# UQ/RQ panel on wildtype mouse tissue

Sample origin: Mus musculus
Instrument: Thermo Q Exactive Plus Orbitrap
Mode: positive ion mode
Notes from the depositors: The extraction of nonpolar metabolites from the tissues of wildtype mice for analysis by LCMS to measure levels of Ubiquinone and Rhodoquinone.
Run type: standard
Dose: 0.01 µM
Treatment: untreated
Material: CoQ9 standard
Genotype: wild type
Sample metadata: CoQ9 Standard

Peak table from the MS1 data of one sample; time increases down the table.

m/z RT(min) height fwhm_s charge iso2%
668.6 8.70 3.2e4 2 - -
632.6 8.70 1.6e4 3 - -
656.5 8.70 8.7e3 2 - -
686.5 8.71 3.7e4 1 - -
857.7 8.71 1.7e4 1 - -
888.7 8.71 1.3e4 7 - -
697.6 8.71 1.2e4 2 - -
652.5 8.71 9.4e3 13 - -
661.5 8.71 1.1e4 5 - -
682.8 8.72 8.5e3 2 - -
943.7 8.72 2.0e4 2 - -
857.7 8.72 1.8e4 1 - -
646.8 8.72 1.5e4 3 - -
657.5 8.72 1.2e4 2 - -
611.6 8.72 1.1e4 2 - -
829.6 8.72 8.7e3 2 - -
659.5 8.72 1.3e4 3 - -
757.6 8.72 1.0e4 2 - -
826.6 8.72 9.5e3 14 - -
662.7 8.72 9.1e3 2 - -
698.8 8.72 9.1e3 1 - -
700.5 8.72 8.8e3 3 - -
618.6 8.72 8.5e3 1 - -
628.5 8.73 2.2e4 3 - -
696.6 8.73 2.2e4 1 - -
605.5 8.73 1.5e4 1 - -
682.8 8.73 9.0e3 2 - -
642.5 8.73 1.8e4 7 - -
601.5 8.73 1.2e4 3 - -
616.7 8.73 2.1e4 1 - -
668.6 8.74 2.9e4 1 - -
857.7 8.74 2.2e4 1 - -
638.6 8.74 2.1e4 2 - -
950.7 8.74 1.5e4 5 - -
698.8 8.74 1.4e4 1 - -
888.7 8.74 1.1e4 2 - -
704.5 8.74 1.0e4 5 - -
689.5 8.74 1.0e4 6 - -
817.6 8.74 9.8e3 1 - -
633.6 8.74 9.1e3 5 - -
975.7 8.74 8.8e3 5 - -
766.8 8.74 8.7e3 2 - -
642.5 8.74 1.2e4 1 - -
719.5 8.74 1.1e4 15 - -
656.5 8.74 9.0e3 1 - -
970.7 8.74 8.7e3 5 - -
613.6 8.75 2.9e4 1 - -
658.5 8.75 2.0e4 65 - -
714.7 8.75 1.1e4 3 - -
668.6 8.75 3.0e4 1 - -
629.5 8.75 1.8e4 8 - -
757.6 8.75 1.1e4 2 - -
682.8 8.75 9.3e3 3 - -
607.4 8.75 8.5e3 3 - -
604.6 8.75 1.6e4 1 - -
617.5 8.75 1.2e4 2 - -
780.6 8.75 9.2e3 15 - -
743.6 8.75 9.0e3 1 - -
853.7 8.75 1.1e4 2 - -
857.7 8.76 2.5e4 1 - -
815.6 8.76 1.1e4 3 - -
962.7 8.76 9.3e3 4 - -
620.4 8.76 4.0e4 2 - -
610.6 8.76 2.3e4 4 1 -
628.5 8.76 2.3e4 3 - -
943.7 8.76 2.2e4 5 - -
809.6 8.76 1.8e4 13 - -
641.4 8.76 1.8e4 3 - -
657.5 8.76 1.5e4 1 - -
812.6 8.76 1.5e4 1 - -
646.8 8.76 1.3e4 2 - -
714.7 8.76 1.1e4 2 - -
846.6 8.76 1.1e4 7 - -
829.6 8.76 1.0e4 2 - -
624.6 8.76 9.6e3 1 - -
618.6 8.76 9.6e3 2 - -
700.5 8.76 8.9e3 2 - -
771.6 8.77 1.3e4 1 - -
698.8 8.77 1.0e4 1 - -
820.6 8.77 9.2e3 2 - -
798.6 8.77 9.0e3 6 - -
642.5 8.77 1.6e4 2 - -
704.5 8.77 1.0e4 2 - -
668.6 8.77 3.0e4 2 - -
628.5 8.77 2.1e4 2 - -
697.6 8.77 1.2e4 2 - -
659.5 8.78 1.3e4 5 - -
639.6 8.78 8.9e3 2 - -
610.6 8.78 2.1e4 1 - -
657.5 8.78 1.4e4 1 - -
857.7 8.78 2.1e4 2 - -
827.6 8.78 1.7e4 2 - -
843.7 8.78 1.4e4 4 - -
646.8 8.79 1.5e4 1 - -
601.5 8.79 1.1e4 3 - -
860.7 8.79 9.9e3 1 - -
610.6 8.79 2.5e4 2 - -
744.6 8.79 1.1e4 6 - -
662.7 8.79 1.2e4 2 - -
661.5 8.79 1.1e4 5 - -
